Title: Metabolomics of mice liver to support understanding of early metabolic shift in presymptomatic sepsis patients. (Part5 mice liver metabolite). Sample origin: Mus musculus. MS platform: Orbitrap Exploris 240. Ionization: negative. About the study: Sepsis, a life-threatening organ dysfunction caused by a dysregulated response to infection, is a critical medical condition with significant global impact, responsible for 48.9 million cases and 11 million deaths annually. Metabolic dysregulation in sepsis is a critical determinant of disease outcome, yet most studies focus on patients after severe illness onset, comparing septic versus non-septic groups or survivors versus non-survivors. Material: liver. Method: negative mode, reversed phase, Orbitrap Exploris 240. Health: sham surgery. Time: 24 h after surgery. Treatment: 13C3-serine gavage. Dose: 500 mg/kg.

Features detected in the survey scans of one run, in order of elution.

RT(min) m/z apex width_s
1.55 216.099 6.0e4 4
1.55 403.184 5.8e4 2
1.55 367.086 5.7e4 2
1.55 196.941 5.6e4 48
1.55 355.009 5.3e4 3
1.56 315.885 2.2e5 3
1.56 99.009 1.6e5 3
1.56 254.015 1.4e5 3
1.56 289.937 1.2e5 3
1.56 287.002 1.1e5 3
1.56 325.914 1.1e5 3
1.56 126.881 9.8e4 3
1.56 279.908 9.3e4 3
1.58 166.018 2.5e5 4
1.58 257.879 1.8e5 4
1.58 331.948 1.7e5 3
1.58 71.014 1.2e5 4
1.58 215.937 1.0e5 4
1.58 177.913 1.0e5 4
1.58 259.876 1.0e5 4
1.58 227.937 1.0e5 3
1.58 310.953 3.6e4 2
1.60 222.911 1.1e5 3
1.60 232.939 1.1e5 4
1.60 319.947 8.9e4 3
1.60 159.011 8.4e4 3
1.60 390.870 8.3e4 3
1.60 320.955 7.5e4 3
1.60 143.952 6.6e4 7
1.60 332.864 4.2e4 4
1.60 224.907 3.8e4 3
1.60 373.867 3.8e4 4
1.61 188.941 1.1e5 6
1.61 339.838 1.1e5 7
1.61 125.018 7.7e4 3
1.61 207.051 6.8e4 4
1.61 228.081 4.6e4 3
1.63 257.819 9.8e4 13
1.64 144.923 1.3e5 12
1.64 173.926 1.2e5 8
1.64 85.947 9.0e4 8
1.64 119.907 8.0e4 7
1.64 199.805 6.1e4 20
1.64 101.934 4.2e4 8
1.64 115.921 4.2e4 11
1.67 249.055 5.0e4 5
1.68 228.846 7.3e4 12
1.68 141.912 5.6e4 20
1.70 209.834 1.9e5 12
1.70 197.808 1.2e5 20
1.70 123.878 1.0e5 12
1.70 283.856 6.3e4 12
1.70 145.881 5.2e4 12
1.70 157.863 4.7e4 11
1.71 129.936 2.7e5 9
1.71 161.850 2.5e5 12
1.71 163.847 2.2e5 12
1.71 187.874 1.8e5 11
1.71 219.863 1.8e5 12
1.71 213.873 9.9e4 12
1.71 102.934 7.1e4 40
1.71 143.884 7.0e4 11
1.71 210.879 5.4e4 11
1.71 285.853 5.0e4 11
1.71 203.844 3.8e4 13
1.71 159.860 3.7e4 12
1.72 111.020 7.8e4 4
1.72 155.010 6.9e4 3
1.72 289.904 4.8e4 4
1.72 299.932 4.2e4 4
1.75 123.902 1.4e5 10
1.75 307.856 1.2e5 20
1.75 201.136 9.2e4 4
1.75 165.844 7.7e4 12
1.75 226.901 5.8e4 12
1.75 240.872 5.0e4 12
1.75 155.910 4.3e4 19
1.75 122.894 4.2e4 20
1.76 494.790 5.4e4 29
1.76 498.785 3.9e4 11
1.77 656.715 6.5e4 9
1.77 315.864 5.2e4 12
1.78 179.936 1.2e5 20
1.78 223.902 1.1e5 23
1.78 189.870 1.1e5 12
1.78 230.115 9.2e4 4
1.78 220.909 5.9e4 13
1.78 242.887 5.5e4 11
1.78 338.859 5.2e4 28
1.78 463.794 5.0e4 11
1.78 125.899 4.8e4 19
1.78 171.879 4.3e4 11
1.78 496.790 4.1e4 27
1.79 199.899 1.7e5 12
1.79 163.941 1.7e5 20
1.79 129.867 1.5e5 11
1.79 238.875 1.3e5 12
1.79 153.912 1.2e5 12
1.79 133.907 1.0e5 15
1.79 293.885 9.9e4 12
1.79 148.879 9.3e4 19
1.79 248.904 8.9e4 12
1.79 265.890 8.5e4 12
1.79 465.787 8.4e4 20
1.79 91.912 7.5e4 18
1.79 303.913 7.4e4 11
1.79 275.919 6.7e4 12
1.79 352.853 6.3e4 11
1.79 169.907 6.2e4 11
1.79 230.843 5.5e4 12
1.79 252.916 5.4e4 12
1.79 205.936 4.1e4 19
1.79 136.902 3.9e4 18
1.81 102.949 2.4e5 3
1.81 101.941 1.2e5 20
1.81 322.045 8.0e4 4
1.81 254.982 4.8e4 3
1.81 146.931 4.0e4 19
1.82 240.937 1.5e5 3
1.82 143.935 1.0e5 19
1.82 274.859 6.8e4 46
1.82 278.910 5.7e4 3
1.82 103.920 5.5e4 20
1.82 162.893 5.1e4 20
1.82 276.913 4.8e4 3
1.82 87.925 4.4e4 14
1.83 217.004 2.5e5 3
1.83 361.136 2.2e5 3
1.83 250.965 2.2e5 3
1.83 328.982 2.1e5 3
1.83 419.933 2.1e5 3
1.83 400.055 1.9e5 3
1.83 348.859 1.8e5 46
1.83 262.003 1.8e5 3
1.83 270.010 1.8e5 3
1.83 288.078 1.6e5 2
1.83 126.881 1.4e5 8
1.83 251.973 1.3e5 3
1.83 582.866 1.1e5 3
1.83 374.987 9.5e4 3
1.83 318.953 9.3e4 3
1.83 128.878 9.1e4 9
1.83 172.868 8.7e4 13
1.83 187.861 7.8e4 11
1.83 242.934 7.6e4 3
1.83 252.962 7.3e4 3
1.83 349.868 7.2e4 13
1.83 213.918 7.1e4 3
1.83 373.927 6.3e4 3
1.83 307.000 6.3e4 3
1.83 273.972 6.3e4 3
1.83 158.908 6.0e4 12
1.83 339.838 5.5e4 13
1.83 189.858 5.4e4 5
1.83 258.999 4.8e4 3
1.83 378.929 4.6e4 3
1.83 203.890 4.6e4 5
1.83 138.907 4.5e4 13
1.83 299.919 4.1e4 5
1.83 407.932 4.0e4 3
1.84 170.871 1.4e5 9
1.84 136.910 1.3e5 13
1.84 164.836 1.2e5 12
1.84 276.139 1.1e5 3
1.84 134.988 9.1e4 28
1.84 183.848 8.0e4 13
1.84 185.845 5.6e4 12
1.84 238.858 4.5e4 12
1.84 197.890 4.1e4 7
1.84 149.887 3.8e4 8
1.85 180.900 1.3e5 22
1.85 239.903 1.2e5 27
1.85 182.897 4.6e4 19
1.85 98.907 3.9e4 10
1.85 193.877 3.7e4 9
1.86 711.221 8.5e4 2
1.86 665.215 8.5e4 2
1.87 344.866 6.2e4 14
1.87 453.786 4.4e4 7
1.87 334.838 4.1e4 7
1.87 210.884 3.9e4 10
1.89 336.859 1.3e5 27
1.89 381.091 7.4e4 3
1.89 231.871 7.1e4 27
1.89 257.914 6.9e4 21
1.89 326.830 5.5e4 13
1.90 229.874 1.8e5 27
1.91 221.842 1.4e5 15
1.91 195.811 9.5e4 21
1.91 133.907 8.1e4 3
1.91 272.173 8.1e4 2
1.91 283.856 6.3e4 6
1.91 221.947 6.2e4 13
1.92 180.973 1.1e5 27
1.92 511.793 9.9e4 20
1.92 304.984 5.8e4 2
1.93 305.992 5.5e4 3
1.93 128.035 5.0e4 4
1.94 172.830 5.6e4 17
1.96 315.941 2.8e5 4
